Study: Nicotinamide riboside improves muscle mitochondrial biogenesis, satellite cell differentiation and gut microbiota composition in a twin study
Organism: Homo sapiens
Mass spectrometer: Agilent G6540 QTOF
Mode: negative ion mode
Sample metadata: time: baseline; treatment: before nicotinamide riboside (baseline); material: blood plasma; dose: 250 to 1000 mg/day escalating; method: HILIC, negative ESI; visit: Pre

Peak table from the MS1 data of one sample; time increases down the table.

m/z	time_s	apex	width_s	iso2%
382.995	177	1.1e3	26	-
462.991	177	9.3e2	8	-
687.001	177	9.2e2	21	-
566.997	177	8.1e2	12	-
416.995	177	8.1e2	4	-
815.008	177	7.8e2	23	-
574.999	177	7.6e2	17	-
651.005	177	7.5e2	4	-
647.000	177	8.9e2	4	-
322.993	177	8.8e2	9	-
428.998	177	8.6e2	15	-
598.996	177	8.0e2	4	-
406.998	177	7.8e2	8	-
741.003	177	7.8e2	9	-
306.998	178	1.0e3	9	-
248.961	178	9.3e2	31	-
262.994	178	9.0e2	54	-
456.992	178	8.8e2	6	-
450.990	178	8.6e2	4	-
713.005	178	8.2e2	24	-
305.001	178	8.0e2	5	-
507.007	178	7.6e2	5	-
318.985	179	1.2e3	17	-
422.999	179	1.1e3	26	-
542.995	179	1.0e3	17	-
530.994	179	8.8e2	9	-
801.001	179	8.1e2	16	-
366.992	179	7.5e2	8	-
410.994	179	7.6e2	15	-
418.996	180	1.0e3	8	-
537.000	180	1.0e3	10	-
430.991	180	9.9e2	14	-
390.999	180	9.8e2	10	-
486.995	180	9.7e2	14	-
484.997	180	8.5e2	15	-
354.994	180	8.1e2	10	-
645.002	180	7.9e2	7	-
482.994	180	7.7e2	15	-
859.009	180	7.6e2	12	-
434.997	180	7.5e2	14	-
192.990	180	7.5e2	31	-
302.990	180	9.1e2	27	-
669.004	180	8.7e2	18	-
394.987	180	8.3e2	12	-
645.013	180	7.9e2	9	-
702.992	180	7.7e2	10	-
452.990	180	7.6e2	5	-
602.994	181	8.6e2	14	-
346.995	181	7.7e2	4	-
465.000	182	1.2e3	23	-
639.000	182	9.2e2	40	-
348.994	182	9.1e2	26	-
597.001	182	8.8e2	21	-
230.987	182	8.6e2	11	-
298.995	182	8.2e2	25	-
572.995	182	7.8e2	13	-
819.003	182	7.5e2	26	-
334.994	182	1.1e3	15	-
360.992	182	9.1e2	17	-
424.993	182	8.9e2	15	-
737.002	182	8.8e2	8	-
492.996	182	8.6e2	16	-
667.000	182	8.5e2	12	-
280.991	182	7.9e2	7	-
745.002	182	7.7e2	16	-
608.999	182	7.5e2	16	-
562.995	183	1.1e3	14	-
430.997	183	9.9e2	12	-
632.988	183	9.3e2	6	-
332.998	183	9.2e2	17	-
647.007	183	8.6e2	7	-
808.999	183	8.4e2	18	-
763.003	183	8.3e2	19	-
498.997	183	8.1e2	17	-
567.006	183	7.6e2	5	-
514.994	183	1.1e3	8	-
471.002	183	9.8e2	6	-
585.000	183	9.6e2	42	-
618.998	183	8.9e2	14	-
599.003	183	8.3e2	15	-
616.996	183	8.2e2	8	-
312.991	183	8.1e2	17	-
506.993	184	1.0e3	12	-
614.998	184	9.4e2	9	-
322.996	184	9.1e2	5	-
388.994	184	8.8e2	20	-
453.000	184	8.6e2	17	-
600.998	184	8.6e2	6	-
400.993	184	8.5e2	23	-
649.004	184	7.9e2	16	-
455.003	185	1.0e3	6	-
386.989	185	9.1e2	8	-
524.992	185	8.1e2	8	-
558.994	185	7.7e2	18	-
610.995	185	7.7e2	8	-
466.993	185	7.7e2	17	-
336.994	185	8.8e2	6	-
563.005	185	8.6e2	6	-
510.997	185	8.5e2	25	-
402.994	185	8.1e2	18	-
561.002	185	8.1e2	6	-
306.998	185	7.9e2	6	-
470.993	186	1.1e3	45	-
500.992	186	1.0e3	7	-
516.996	186	9.8e2	6	-
697.001	186	9.7e2	21	-
634.998	186	8.6e2	9	-
418.989	186	8.0e2	4	-
751.002	186	7.6e2	26	-
276.994	186	1.1e3	7	-
473.000	186	1.1e3	6	-
356.991	186	1.1e3	7	-
502.999	186	9.1e2	7	-
384.990	186	9.1e2	12	-
580.998	186	9.0e2	12	-
880.996	186	8.4e2	6	-
362.991	186	8.2e2	6	-
797.003	186	7.9e2	21	-
661.001	186	7.9e2	12	-
450.995	187	1.1e3	9	-
583.002	187	9.6e2	15	-
490.991	188	1.0e3	9	-
550.993	188	9.6e2	9	-
316.988	188	8.2e2	12	-
400.988	189	8.6e2	7	-
600.999	189	8.1e2	4	-
490.997	189	7.7e2	13	-
338.989	190	8.6e2	6	-
1138.495	191	1.0e3	5	-
1306.411	191	8.1e2	4	-
1560.301	191	7.6e2	3	-
1052.531	191	1.1e3	5	-
1136.494	191	8.6e2	4	-
298.881	193	1.2e3	6	-
454.990	195	8.4e2	5	-
398.990	196	8.7e2	5	-
414.988	196	7.7e2	7	-
706.353	196	9.0e2	13	-
426.988	196	8.3e2	6	-
422.997	196	7.9e2	5	-
558.488	197	1.1e3	13	-
302.993	197	1.0e3	4	-
388.997	197	7.8e2	5	-
252.993	201	9.1e2	9	-
550.992	202	9.7e2	7	-
444.991	202	9.7e2	12	-
304.989	202	9.2e2	9	-
664.997	202	7.9e2	13	-
562.999	202	7.5e2	4	-
384.997	202	1.1e3	13	-
308.998	202	1.1e3	3	-
334.694	202	1.1e3	15	-
462.995	202	1.0e3	15	-
354.986	202	1.0e3	2	-
552.997	202	1.0e3	6	-
632.421	202	9.9e2	9	-
695.004	202	9.8e2	5	-
474.997	202	9.2e2	9	-
471.003	202	8.9e2	7	-
480.561	202	8.5e2	7	-
561.004	202	8.5e2	4	-
633.003	202	8.2e2	6	-
506.991	202	8.1e2	4	-
715.002	202	7.6e2	9	-
260.761	202	7.5e2	18	-
368.997	203	1.1e3	7	-
396.996	203	1.1e3	3	-
450.993	203	1.1e3	16	-
549.003	203	1.1e3	24	-
580.999	203	1.0e3	18	-
402.986	203	1.0e3	6	-
416.995	203	1.0e3	8	-
476.997	203	9.5e2	7	-
406.995	203	9.5e2	22	-
626.997	203	9.4e2	12	-
330.700	203	9.4e2	12	-
404.997	203	9.1e2	14	-
448.999	203	8.9e2	12	-
568.995	203	8.9e2	7	-
352.992	203	8.8e2	11	-
482.560	203	8.8e2	15	-
620.992	203	8.8e2	8	-
800.998	203	8.6e2	17	-
640.994	203	8.5e2	4	-
727.003	203	8.2e2	25	-
725.005	203	8.2e2	36	-
596.999	203	8.1e2	13	-
406.630	203	8.0e2	12	-
599.000	203	7.9e2	9	-
590.988	203	7.8e2	11	-
704.357	203	7.8e2	15	-
837.009	203	7.8e2	18	-
322.991	203	7.7e2	6	-
680.997	203	7.6e2	12	-
408.993	204	1.2e3	17	-
346.995	204	1.1e3	17	-
577.000	204	1.1e3	11	-
364.994	204	1.1e3	15	-
584.996	204	1.0e3	6	-
542.996	204	9.6e2	35	-
